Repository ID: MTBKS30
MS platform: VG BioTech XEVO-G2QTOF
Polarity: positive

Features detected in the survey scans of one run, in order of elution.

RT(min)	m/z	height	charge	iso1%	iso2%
3.76	175.059	1.8e2	-	-	-
3.76	154.988	1.4e2	-	-	-
3.76	235.172	1.2e2	-	-	-
3.78	365.133	4.8e2	1	24	-
3.78	107.085	3.7e2	-	-	-
3.78	295.099	3.3e2	-	-	-
3.79	193.068	1.4e2	-	-	-
3.80	124.112	2.3e2	-	-	-
3.80	837.301	1.7e2	-	-	-
3.81	153.124	1.6e2	-	-	-
3.81	434.149	1.5e2	-	-	-
3.81	837.270	1.3e2	-	-	-
3.82	164.041	2.0e2	-	-	-
3.82	128.947	1.8e2	-	-	-
3.82	371.143	1.6e2	-	-	-
3.82	127.037	1.5e2	-	-	-
3.83	533.264	4.7e2	-	-	-
3.83	283.062	4.3e2	-	-	-
3.83	130.009	2.2e2	-	-	-
3.83	481.176	1.7e2	-	-	-
3.83	852.296	1.6e2	-	-	-
3.83	148.060	1.4e2	-	-	-
3.83	154.992	1.3e2	-	-	-
3.83	141.958	1.2e2	-	-	-
3.85	283.055	3.1e2	-	-	-
3.85	572.258	2.5e2	-	-	-
3.85	645.176	2.5e2	-	-	-
3.85	365.139	2.4e2	-	-	-
3.85	143.040	1.6e2	-	-	-
3.88	369.193	4.3e2	-	-	-
3.88	573.275	3.1e2	-	-	-
3.88	139.112	2.0e2	-	-	-
3.88	149.097	1.6e2	-	-	-
3.88	609.160	1.6e2	-	-	-
3.88	181.118	1.6e2	-	-	-
3.88	163.113	1.5e2	-	-	-
3.88	171.993	1.4e2	-	-	-
3.89	123.080	2.9e2	-	-	-
3.89	443.227	2.2e2	-	-	-
3.90	429.166	2.6e2	-	-	-
